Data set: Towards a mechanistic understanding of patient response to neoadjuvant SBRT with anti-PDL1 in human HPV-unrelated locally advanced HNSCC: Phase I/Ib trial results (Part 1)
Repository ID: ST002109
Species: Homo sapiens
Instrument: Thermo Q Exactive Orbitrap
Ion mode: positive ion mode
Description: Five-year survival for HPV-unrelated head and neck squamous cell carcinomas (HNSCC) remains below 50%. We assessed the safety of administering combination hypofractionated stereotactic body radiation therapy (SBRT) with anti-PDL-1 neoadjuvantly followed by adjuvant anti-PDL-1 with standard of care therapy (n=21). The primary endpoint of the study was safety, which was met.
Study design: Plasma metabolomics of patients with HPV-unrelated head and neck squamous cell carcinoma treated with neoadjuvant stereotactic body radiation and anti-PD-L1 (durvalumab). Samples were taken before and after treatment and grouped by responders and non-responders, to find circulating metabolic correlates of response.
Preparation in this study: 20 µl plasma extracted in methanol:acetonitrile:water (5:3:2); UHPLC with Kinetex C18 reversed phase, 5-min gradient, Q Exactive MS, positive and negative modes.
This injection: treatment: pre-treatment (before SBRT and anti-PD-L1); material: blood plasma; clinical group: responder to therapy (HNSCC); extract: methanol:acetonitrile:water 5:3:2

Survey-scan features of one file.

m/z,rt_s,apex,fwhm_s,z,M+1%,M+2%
165.983,240,2.4e5,6,-,-,-
114.964,240,2.3e5,9,-,-,-
199.975,240,1.6e5,10,-,-,-
154.967,240,1.5e5,22,-,-,-
190.071,240,1.5e5,30,-,-,-
165.994,240,1.4e5,7,-,-,-
157.994,240,1.3e5,8,-,-,-
161.494,240,1.0e5,2,-,-,-
212.012,240,9.8e4,10,-,-,-
184.989,240,8.0e4,8,-,-,-
192.976,240,7.5e4,6,-,-,-
153.915,240,6.6e4,2,-,-,-
194.117,240,6.5e4,14,-,-,-
159.989,240,5.7e4,11,-,-,-
179.991,240,4.8e4,8,-,-,-
114.961,240,4.8e4,7,-,-,-
99.011,240,1.2e5,7,-,-,-
87.005,240,8.6e4,7,-,-,-
140.070,240,7.6e4,9,-,-,-
142.123,240,7.0e4,14,-,-,-
108.524,240,5.1e4,4,-,-,-
83.040,240,4.7e4,3,-,-,-
631.193,240,4.7e4,1,-,-,-
115.017,241,6.1e4,4,-,-,-
141.066,241,5.7e4,5,-,-,-
197.992,241,5.2e4,5,-,-,-
146.081,241,1.4e5,38,-,-,-
109.377,241,1.3e5,5,-,-,-
110.669,241,1.2e5,4,-,-,-
117.025,241,6.2e4,3,-,-,-
69.496,241,5.3e4,6,-,-,-
105.091,241,1.7e5,31,-,-,-
193.504,241,1.4e5,9,-,-,-
110.052,241,7.5e4,3,-,-,-
151.061,241,6.7e4,22,-,-,-
103.032,241,6.0e4,3,-,-,-
165.007,241,5.1e4,2,-,-,-
181.072,241,4.3e4,4,-,-,-
94.546,242,3.1e5,6,-,-,-
536.165,242,2.0e5,23,-,-,-
144.043,242,7.6e4,18,-,-,-
125.964,242,7.5e4,15,-,-,-
329.030,242,7.1e4,10,-,-,-
115.522,242,6.8e4,6,-,-,-
194.975,242,5.7e4,16,-,-,-
138.480,242,5.6e4,13,-,-,-
83.040,242,5.2e4,6,-,-,-
159.986,242,4.6e4,2,-,-,-
137.964,242,4.1e4,5,-,-,-
225.986,242,4.0e4,4,-,-,-
297.242,242,3.7e4,2,-,-,-
98.985,242,2.4e5,17,-,-,-
582.207,242,2.2e5,16,-,-,-
241.104,242,8.4e4,14,-,-,-
115.017,242,7.0e4,3,-,-,-
68.995,242,7.0e4,2,-,-,-
140.070,242,6.8e4,4,-,-,-
312.943,242,4.5e4,6,-,-,-
123.044,242,4.4e4,3,-,-,-
188.000,242,3.5e4,2,-,-,-
162.076,244,4.6e4,4,-,-,-
175.956,244,4.5e4,3,-,-,-
537.166,244,8.3e4,17,-,-,-
161.050,244,4.8e4,15,-,-,-
85.067,244,4.1e4,5,-,-,-
197.992,244,3.9e4,4,-,-,-
341.923,244,4.6e4,3,-,-,-
204.087,244,3.8e4,4,-,-,-
138.066,244,3.7e4,4,-,-,-
332.206,244,3.5e4,3,-,-,-
171.138,244,2.8e4,2,-,-,-
142.962,245,4.3e4,3,-,-,-
115.017,245,3.9e4,2,-,-,-
201.972,245,3.6e4,4,-,-,-
75.101,246,4.0e4,10,-,-,-
215.984,246,1.0e5,7,-,-,-
328.983,246,4.4e4,5,-,-,-
121.040,246,3.7e4,3,-,-,-
159.006,246,5.1e4,15,-,-,-
103.039,247,6.3e4,9,-,-,-
140.070,247,6.1e4,2,-,-,-
198.010,247,8.3e4,14,-,-,-
182.033,247,6.1e4,12,-,-,-
659.834,247,5.4e4,3,-,-,-
87.100,247,3.9e4,6,-,-,-
179.991,247,3.8e4,5,-,-,-
89.004,247,3.7e4,2,-,-,-
322.077,247,3.2e4,2,-,-,-
173.078,247,1.8e5,20,-,-,-
156.984,247,1.1e5,16,-,-,-
184.933,247,4.5e4,2,-,-,-
268.978,247,4.2e4,7,-,-,-
612.183,247,3.7e4,4,-,-,-
159.989,247,3.2e4,3,-,-,-
99.081,247,3.1e4,3,-,-,-
195.138,247,3.1e4,6,-,-,-
228.232,248,3.5e4,8,-,-,-
127.112,248,4.0e4,3,-,-,-
559.131,248,4.2e4,11,-,-,-
174.128,248,3.9e4,17,-,-,-
181.072,248,3.8e4,17,-,-,-
207.985,248,3.2e4,6,-,-,-
71.061,249,3.4e4,8,-,-,-
354.931,249,3.2e4,2,-,-,-
199.169,249,3.0e4,4,-,-,-
89.009,249,3.6e4,2,-,-,-
111.081,249,3.4e4,4,-,-,-
85.067,249,2.7e4,2,-,-,-
130.123,249,3.1e4,3,-,-,-
241.002,250,4.3e4,2,-,-,-
538.165,250,3.8e4,17,-,-,-
201.976,250,3.0e4,4,-,-,-
98.014,250,5.4e4,8,-,-,-
184.003,250,4.4e4,4,-,-,-
170.117,250,3.1e4,9,-,-,-
180.065,250,3.0e4,3,-,-,-
142.967,250,2.8e4,5,-,-,-
90.009,251,1.4e5,3,-,-,-
204.087,251,3.9e4,20,-,-,-
297.242,251,3.5e4,21,-,-,-
121.040,251,3.0e4,4,-,-,-
94.547,251,1.0e5,8,-,-,-
103.039,251,5.9e4,3,-,-,-
667.175,251,3.7e4,4,-,-,-
332.206,251,3.6e4,9,-,-,-
521.137,251,3.2e4,21,-,-,-
143.154,251,3.0e4,14,-,-,-
106.050,251,2.9e4,19,-,-,-
253.216,251,2.8e4,11,-,-,-
142.962,251,2.8e4,4,-,-,-
137.059,251,2.6e4,2,-,-,-
162.998,251,1.0e5,26,-,-,-
176.030,251,4.3e4,22,-,-,-
155.974,251,2.7e4,4,-,-,-
611.186,252,6.0e4,17,-,-,-
160.097,252,3.9e4,12,-,-,-
126.537,252,3.7e4,12,-,-,-
99.014,252,2.5e5,8,-,-,-
190.993,252,8.5e4,20,-,-,-
162.076,252,3.9e4,22,-,-,-
100.012,252,3.7e4,30,-,-,-
140.034,254,2.9e4,8,-,-,-
429.088,254,2.7e4,4,-,-,-
301.141,254,3.7e4,43,-,-,-
667.176,254,3.0e4,15,-,-,-
124.059,254,2.4e4,2,-,-,-
236.149,254,2.3e4,2,-,-,-
391.108,254,2.8e4,4,-,-,-
214.987,254,2.7e4,3,-,-,-
185.117,255,2.5e4,8,-,-,-
224.067,255,3.1e4,18,-,-,-
108.518,255,3.1e4,3,-,-,-
195.138,255,2.4e4,4,-,-,-
149.060,256,2.5e4,6,-,-,-
281.247,256,2.1e4,3,-,-,-
127.972,256,2.5e4,3,-,-,-
200.201,256,2.0e4,2,-,-,-
510.185,256,3.5e4,9,-,-,-
179.107,256,2.6e4,5,-,-,-
349.017,256,2.1e4,4,-,-,-
193.122,257,3.1e4,3,-,-,-
75.101,257,2.6e4,2,-,-,-
95.061,257,2.0e4,3,-,-,-
342.015,258,2.8e4,3,-,-,-
97.065,258,2.7e4,4,-,-,-
730.244,258,2.3e4,2,-,-,-
107.086,258,2.3e4,4,-,-,-
374.097,258,2.2e4,3,-,-,-
171.076,259,2.8e4,8,-,-,-
71.061,259,2.5e4,5,-,-,-
150.027,259,2.6e4,2,-,-,-
73.029,261,1.9e4,5,-,-,-
85.048,261,3.1e4,3,-,-,-
128.062,261,2.7e4,5,-,-,-
141.055,261,2.6e4,3,-,-,-
135.970,261,2.3e4,3,-,-,-
112.520,262,4.8e4,5,-,-,-
216.018,262,2.8e4,10,-,-,-
510.185,262,2.8e4,7,-,-,-
170.118,262,2.6e4,2,-,-,-
730.244,262,2.5e4,2,-,-,-
198.001,262,2.5e4,3,-,-,-
138.986,262,2.3e4,5,-,-,-
171.006,262,2.3e4,3,-,-,-
659.835,263,2.4e4,3,-,-,-
357.066,263,2.3e4,3,-,-,-
131.070,263,2.1e4,3,-,-,-
149.060,264,2.5e4,3,-,-,-
174.113,264,2.3e4,4,-,-,-
287.149,264,1.8e4,4,-,-,-
87.005,265,6.1e4,29,-,-,-
349.017,265,2.0e4,4,-,-,-
153.998,265,2.4e4,4,-,-,-
150.077,266,2.3e4,4,-,-,-
135.970,266,2.2e4,4,-,-,-
129.018,266,2.1e4,5,-,-,-
374.097,266,1.9e4,3,-,-,-
207.985,267,2.6e4,3,-,-,-
200.128,269,2.6e4,9,-,-,-
128.042,269,1.0e5,4,-,-,-
99.014,269,8.6e4,9,-,-,-
179.107,269,2.9e4,7,-,-,-
112.076,270,1.9e5,4,-,-,-
81.034,270,3.9e4,5,-,-,-
130.077,270,3.1e4,4,-,-,-
137.132,270,3.0e4,4,-,-,-
166.050,270,2.9e4,24,-,-,-
133.101,270,2.8e4,30,-,-,-
125.024,270,2.7e4,5,-,-,-
128.107,270,1.7e5,4,-,-,-
196.097,270,2.9e4,11,-,-,-
287.149,270,2.8e4,3,-,-,-
130.159,270,2.6e4,3,-,-,-
122.060,270,2.7e5,2,-,-,-
154.123,270,5.6e4,3,-,-,-
144.037,270,4.4e4,2,-,-,-
96.056,270,4.1e4,4,-,-,-
131.090,270,3.5e4,2,-,-,-
140.107,270,3.1e4,2,-,-,-
152.082,270,2.6e4,6,-,-,-
118.033,270,2.5e4,5,-,-,-
109.065,270,2.4e4,2,-,-,-
87.100,271,4.4e4,16,-,-,-
129.074,271,3.4e4,16,-,-,-
71.050,271,3.2e4,6,-,-,-
97.065,271,3.1e4,8,-,-,-
153.102,271,3.1e4,4,-,-,-
197.117,271,2.7e4,6,-,-,-
391.107,271,2.7e4,9,-,-,-
113.096,271,2.3e4,4,-,-,-
75.064,271,2.6e4,2,-,-,-
186.112,271,2.5e4,5,-,-,-
108.518,273,4.1e4,18,-,-,-
181.072,273,2.9e4,5,-,-,-
163.965,274,2.9e4,7,-,-,-
108.056,274,3.1e4,18,-,-,-
170.961,274,2.5e4,5,-,-,-
159.006,274,2.3e4,4,-,-,-
188.100,275,2.6e4,10,-,-,-
193.122,275,2.5e4,3,-,-,-
194.081,276,3.2e4,19,-,-,-
128.082,276,3.0e4,8,-,-,-
214.122,276,2.9e4,8,-,-,-
182.117,276,2.8e4,3,-,-,-
224.067,276,2.8e4,7,-,-,-
142.962,276,2.5e4,6,-,-,-
138.986,276,2.5e4,6,-,-,-
332.206,276,3.7e4,34,-,-,-
172.169,276,2.7e4,16,-,-,-
213.148,276,2.6e4,7,-,-,-
169.097,276,2.3e4,4,-,-,-
205.122,276,3.5e4,24,-,-,-
205.107,276,3.3e4,12,-,-,-
658.224,276,3.1e4,6,-,-,-
332.119,276,2.9e4,8,-,-,-
235.133,276,2.6e4,4,-,-,-
101.035,277,3.1e4,12,-,-,-
165.102,277,2.5e4,3,-,-,-
148.039,278,2.5e4,9,-,-,-
120.056,278,2.5e4,7,-,-,-
90.948,278,3.0e4,26,-,-,-
211.169,278,2.7e4,9,-,-,-
150.027,278,2.3e4,4,-,-,-
125.107,278,2.0e4,3,-,-,-
199.133,279,2.6e4,3,-,-,-
197.117,279,2.5e4,8,-,-,-
163.965,279,2.5e4,4,-,-,-
108.518,280,3.6e4,10,-,-,-
179.107,280,2.7e4,8,-,-,-
208.039,280,2.4e4,12,-,-,-
118.032,280,2.1e4,4,-,-,-
181.072,280,2.5e4,5,-,-,-
71.030,281,2.3e4,5,-,-,-
185.117,282,3.3e4,33,-,-,-
117.103,282,2.3e4,6,-,-,-
391.108,283,2.8e4,3,-,-,-
113.096,284,2.7e4,12,-,-,-
130.017,284,2.4e4,4,-,-,-
146.030,285,2.6e4,8,-,-,-
224.067,285,2.6e4,5,-,-,-
213.148,285,2.5e4,2,-,-,-
193.122,285,2.7e4,7,-,-,-
111.541,285,2.4e4,4,-,-,-
100.012,286,2.9e4,9,-,-,-
118.065,286,2.8e4,4,-,-,-
186.112,286,2.7e4,5,-,-,-
148.076,286,2.4e4,4,-,-,-
118.033,286,2.2e4,9,-,-,-
163.965,286,2.1e4,6,-,-,-
611.164,286,2.1e4,4,-,-,-
159.962,287,3.0e4,4,-,-,-
155.090,287,2.8e4,4,-,-,-
75.064,287,2.8e4,9,-,-,-
95.050,287,2.5e4,3,-,-,-
196.097,287,2.5e4,8,-,-,-
130.077,287,2.3e4,5,-,-,-
156.093,287,2.1e4,4,-,-,-
297.242,288,2.5e4,3,-,-,-
159.102,288,3.1e4,20,-,-,-
165.102,288,2.8e4,7,-,-,-
201.148,288,2.5e4,10,-,-,-
119.061,288,3.5e4,19,-,-,-
268.978,288,3.5e4,38,-,-,-
612.161,288,2.7e4,6,-,-,-
291.951,288,2.5e4,3,-,-,-
207.985,288,2.5e4,4,-,-,-
211.169,289,2.5e4,9,-,-,-
462.146,289,3.9e4,5,-,-,-
114.964,289,2.8e4,9,-,-,-
287.149,289,2.7e4,9,-,-,-
138.986,289,2.2e4,4,-,-,-
521.137,289,4.4e4,15,-,-,-
447.099,289,3.3e4,10,-,-,-
199.133,289,3.2e4,18,-,-,-
146.030,289,3.0e4,8,-,-,-
108.056,290,2.6e4,2,-,-,-
166.123,290,2.9e4,5,-,-,-
154.086,291,3.4e5,21,1,10,10
138.091,291,9.5e4,15,-,-,-
145.041,291,8.2e4,13,-,-,-
185.081,291,2.3e4,2,-,-,-
131.061,291,4.4e4,12,-,-,-
162.055,291,3.7e4,19,-,-,-
164.107,291,3.5e4,14,-,-,-
123.064,291,2.8e4,15,-,-,-
130.017,291,2.7e4,7,-,-,-
131.090,291,2.2e4,3,-,-,-
142.123,292,8.3e4,17,-,-,-
111.064,292,5.4e4,13,-,-,-
152.107,292,3.3e4,21,-,-,-
96.056,293,4.9e4,21,-,-,-
150.091,293,4.5e4,21,-,-,-
144.048,293,3.6e4,12,-,-,-
156.138,293,3.1e4,10,-,-,-
109.065,293,3.0e4,20,-,-,-
125.107,293,2.8e4,3,-,-,-
148.076,293,2.6e4,6,-,-,-
90.092,293,3.3e5,23,-,-,-
112.067,293,7.7e4,12,-,-,-
130.123,293,6.5e4,17,-,-,-
144.037,293,5.3e4,15,-,-,-
133.076,293,4.2e4,20,-,-,-
153.102,293,3.9e4,23,-,-,-
130.058,293,3.3e4,11,-,-,-
118.065,293,2.9e4,5,-,-,-
75.064,293,2.7e4,6,-,-,-
197.117,293,2.5e4,8,-,-,-
120.045,293,2.7e4,4,-,-,-
374.098,293,2.6e4,6,-,-,-
102.092,294,2.6e5,21,-,-,-
108.081,294,4.0e4,26,-,-,-
153.055,294,3.1e4,23,-,-,-
130.159,294,2.3e4,11,-,-,-
96.045,294,3.0e5,23,-,-,-
109.076,294,9.7e4,21,-,-,-
182.117,294,3.5e4,17,-,-,-
129.074,294,3.2e4,14,-,-,-
87.100,294,3.1e4,9,-,-,-
130.077,294,3.1e4,8,-,-,-
113.096,294,3.0e4,11,-,-,-
447.099,294,2.7e4,5,-,-,-
142.939,294,2.6e4,19,-,-,-
95.061,295,8.6e4,21,-,-,-
123.092,295,4.5e4,23,-,-,-
134.071,295,2.8e4,5,-,-,-
200.201,295,2.2e4,3,-,-,-
214.122,295,2.5e4,2,-,-,-
108.056,296,3.0e4,7,-,-,-
99.014,296,4.2e4,9,-,-,-
121.065,296,2.9e4,2,-,-,-
148.039,296,2.8e4,7,-,-,-
164.920,296,2.6e4,4,-,-,-
150.027,297,2.6e4,5,-,-,-
219.966,297,2.3e4,3,-,-,-
130.017,298,2.4e4,2,-,-,-
199.108,299,2.6e4,3,-,-,-
